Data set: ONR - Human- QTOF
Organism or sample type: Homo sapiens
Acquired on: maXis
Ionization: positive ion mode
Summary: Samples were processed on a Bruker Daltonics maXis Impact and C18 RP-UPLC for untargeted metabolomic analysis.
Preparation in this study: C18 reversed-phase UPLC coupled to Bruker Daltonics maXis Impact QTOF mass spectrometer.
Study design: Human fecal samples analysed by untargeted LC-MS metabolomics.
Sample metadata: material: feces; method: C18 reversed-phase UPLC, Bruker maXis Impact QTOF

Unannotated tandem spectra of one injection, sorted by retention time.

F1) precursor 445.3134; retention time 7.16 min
peaks <- data.frame(mz = c(149.096, 149.132, 159.119, 165.094, 167.076, 173.134, 187.151, 189.127, 251.190, 317.209, 402.343, 403.334, 443.283, 443.358, 445.314),
  intensity = c(76, 41, 75, 109, 37, 51, 39, 37, 46, 53, 92, 42, 54, 55, 999))

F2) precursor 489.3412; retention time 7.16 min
peaks <- data.frame(mz = c(133.100, 165.091, 245.142, 251.196, 314.278, 365.146, 447.250, 487.343, 489.342),
  intensity = c(40, 91, 38, 51, 127, 41, 39, 197, 999))

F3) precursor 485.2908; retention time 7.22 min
peaks <- data.frame(mz = c(98.986, 124.119, 133.101, 155.010, 157.102, 173.019, 187.037, 313.274, 314.278, 351.189, 419.162, 437.190, 482.291, 483.303, 483.344),
  intensity = c(49, 48, 56, 85, 38, 56, 41, 999, 218, 54, 39, 48, 83, 52, 47))

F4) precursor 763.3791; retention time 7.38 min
peaks <- data.frame(mz = c(146.982, 321.143, 365.136, 366.142, 419.184, 420.188, 421.234, 422.236, 423.239, 761.449),
  intensity = c(31, 105, 170, 47, 415, 115, 999, 260, 31, 28))

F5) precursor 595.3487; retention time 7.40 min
peaks <- data.frame(mz = c(180.102, 181.106, 275.202, 299.140, 301.154, 302.157, 303.163, 304.169, 305.180, 365.129, 467.241, 592.336, 593.344, 593.399, 593.674, 595.345),
  intensity = c(445, 72, 21, 30, 999, 288, 26, 30, 54, 29, 23, 21, 66, 49, 96, 556))

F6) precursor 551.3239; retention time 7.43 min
peaks <- data.frame(mz = c(89.057, 121.099, 133.103, 144.076, 191.107, 192.137, 193.123, 198.975, 209.076, 227.132, 228.134, 261.143, 407.204, 419.218, 463.224, 475.226, 476.221, 477.216, 548.371, 549.209, 549.324, 549.655, 551.320),
  intensity = c(42, 58, 42, 45, 43, 78, 83, 49, 43, 61, 39, 43, 46, 44, 44, 145, 39, 41, 62, 42, 230, 57, 999))

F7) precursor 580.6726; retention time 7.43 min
peaks <- data.frame(mz = c(125.094, 327.186, 536.647, 577.366, 577.390, 578.328, 578.418, 578.674, 580.673),
  intensity = c(54, 57, 52, 74, 102, 75, 59, 65, 999))

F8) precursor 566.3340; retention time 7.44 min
peaks <- data.frame(mz = c(142.936, 161.129, 529.803, 546.364, 563.353, 564.337, 566.330),
  intensity = c(58, 62, 68, 61, 244, 72, 999))

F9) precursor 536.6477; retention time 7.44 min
peaks <- data.frame(mz = c(97.066, 109.100, 121.064, 133.086, 195.000, 262.920, 269.041, 271.151, 339.287, 343.225, 493.331, 494.347, 511.345, 515.289, 533.292, 534.294, 534.972, 536.646),
  intensity = c(63, 70, 74, 84, 150, 62, 78, 64, 82, 77, 210, 70, 208, 63, 149, 98, 209, 999))

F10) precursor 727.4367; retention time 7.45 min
peaks <- data.frame(mz = c(133.087, 134.090, 177.111, 227.201, 233.151, 343.226, 709.421, 724.473, 724.925, 725.401, 725.463, 727.434),
  intensity = c(15, 15, 24, 17, 16, 27, 19, 25, 16, 51, 34, 999))

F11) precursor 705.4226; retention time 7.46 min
peaks <- data.frame(mz = c(124.081, 133.087, 166.090, 177.114, 291.234, 351.184, 365.271, 369.193, 409.252, 702.090, 702.416, 703.424, 703.476, 705.422),
  intensity = c(13, 21, 13, 16, 13, 16, 20, 12, 13, 13, 31, 26, 18, 999))

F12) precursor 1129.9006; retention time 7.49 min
peaks <- data.frame(mz = c(149.133, 163.148, 169.122, 177.164, 191.180, 195.139, 209.154, 223.169, 245.227, 249.186, 263.201, 323.274, 341.285, 342.288, 359.295, 360.299, 361.302),
  intensity = c(26, 24, 26, 24, 20, 32, 25, 25, 26, 29, 26, 45, 132, 36, 999, 260, 38))

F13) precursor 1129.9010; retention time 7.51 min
peaks <- data.frame(mz = c(149.133, 163.148, 169.123, 177.165, 191.180, 195.139, 209.154, 223.170, 245.227, 249.186, 263.201, 323.274, 341.285, 342.288, 359.295, 360.299, 361.301),
  intensity = c(25, 25, 27, 27, 21, 30, 27, 23, 25, 28, 25, 45, 136, 36, 999, 257, 31))

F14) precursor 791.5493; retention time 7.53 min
peaks <- data.frame(mz = c(195.137, 359.294, 360.297, 397.242, 398.246, 415.252, 416.257, 417.271, 433.263, 434.268, 451.273, 452.279, 453.281, 455.319, 469.290, 755.534, 773.538, 789.431, 791.549),
  intensity = c(27, 66, 25, 81, 27, 452, 110, 27, 668, 152, 999, 264, 51, 26, 20, 28, 21, 20, 469))

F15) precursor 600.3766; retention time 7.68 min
peaks <- data.frame(mz = c(140.066, 163.145, 188.106, 233.081, 247.240, 265.253, 283.266, 284.264, 345.234, 541.290, 543.329, 597.316, 597.398, 600.377),
  intensity = c(24, 26, 25, 40, 35, 69, 40, 41, 25, 23, 23, 22, 62, 999))

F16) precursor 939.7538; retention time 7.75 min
peaks <- data.frame(mz = c(339.222, 340.225, 345.238, 357.232, 358.236, 375.243, 376.246, 639.487, 640.490, 641.493),
  intensity = c(134, 27, 310, 281, 54, 130, 26, 999, 423, 91))

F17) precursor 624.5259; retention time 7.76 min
peaks <- data.frame(mz = c(323.256, 324.259, 325.263, 540.006, 622.029),
  intensity = c(999, 197, 25, 44, 349))

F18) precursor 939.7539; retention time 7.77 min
peaks <- data.frame(mz = c(339.222, 340.225, 345.238, 357.232, 358.236, 375.243, 376.246, 639.487, 640.490, 641.493),
  intensity = c(172, 33, 309, 369, 73, 180, 33, 999, 421, 86))

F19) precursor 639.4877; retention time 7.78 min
peaks <- data.frame(mz = c(321.210, 322.214, 339.221, 340.225, 341.225, 345.239, 357.232, 358.235, 359.237, 375.242, 376.245, 639.486),
  intensity = c(209, 44, 821, 189, 21, 28, 999, 198, 29, 373, 74, 298))

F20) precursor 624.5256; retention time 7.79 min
peaks <- data.frame(mz = c(323.256, 324.260, 393.970, 455.987, 475.995, 477.991, 540.007, 558.016, 622.028),
  intensity = c(218, 38, 30, 21, 29, 53, 131, 46, 999))

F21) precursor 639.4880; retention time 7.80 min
peaks <- data.frame(mz = c(123.042, 321.212, 322.219, 337.206, 338.203, 339.222, 340.224, 341.220, 343.221, 345.237, 355.215, 356.221, 357.232, 358.235, 373.227, 375.243, 376.245, 637.353, 637.396, 637.459, 639.486),
  intensity = c(20, 211, 25, 70, 28, 999, 189, 36, 98, 81, 102, 21, 953, 209, 139, 427, 98, 28, 26, 35, 249))

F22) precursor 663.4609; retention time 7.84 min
peaks <- data.frame(mz = c(123.040, 321.238, 343.224, 345.236, 346.258, 363.286, 605.431, 660.448, 661.447, 663.458),
  intensity = c(15, 15, 19, 36, 18, 16, 15, 23, 51, 999))

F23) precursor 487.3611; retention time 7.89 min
peaks <- data.frame(mz = c(187.071, 321.277, 337.201, 343.224, 346.209, 355.211, 443.318, 468.307, 484.354, 485.287, 485.361, 487.361),
  intensity = c(13, 28, 11, 12, 9, 19, 14, 10, 20, 18, 302, 999))

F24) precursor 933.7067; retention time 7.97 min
peaks <- data.frame(mz = c(337.204, 343.223, 344.227, 355.217, 356.221, 373.227, 374.230, 635.456, 636.459, 637.461),
  intensity = c(79, 821, 20, 186, 31, 102, 23, 999, 388, 87))

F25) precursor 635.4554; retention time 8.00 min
peaks <- data.frame(mz = c(249.149, 321.238, 337.116, 337.207, 338.211, 343.082, 343.220, 355.217, 356.223, 373.228, 374.229, 632.351, 633.418, 635.458),
  intensity = c(44, 132, 66, 381, 143, 41, 166, 999, 146, 518, 177, 50, 257, 360))

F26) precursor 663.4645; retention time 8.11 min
peaks <- data.frame(mz = c(311.292, 343.224, 345.232, 355.209, 385.200, 439.317, 661.390, 663.467),
  intensity = c(21, 28, 14, 16, 15, 14, 31, 999))

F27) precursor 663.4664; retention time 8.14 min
peaks <- data.frame(mz = c(140.066, 171.100, 317.207, 661.408, 663.466),
  intensity = c(47, 45, 39, 95, 999))

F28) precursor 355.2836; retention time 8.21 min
peaks <- data.frame(mz = c(81.070, 95.085, 109.101, 113.074, 133.101, 145.100, 245.230, 355.283),
  intensity = c(88, 141, 54, 41, 52, 43, 64, 999))

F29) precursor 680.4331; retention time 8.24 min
peaks <- data.frame(mz = c(140.070, 219.098, 227.127, 531.263, 677.469, 678.405, 678.478, 680.432),
  intensity = c(63, 53, 59, 56, 225, 89, 133, 999))

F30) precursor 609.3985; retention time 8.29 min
peaks <- data.frame(mz = c(123.056, 159.111, 165.091, 255.230, 283.259, 403.194, 509.276, 510.282, 606.375, 607.374, 609.397),
  intensity = c(26, 33, 27, 27, 49, 30, 232, 74, 25, 54, 999))
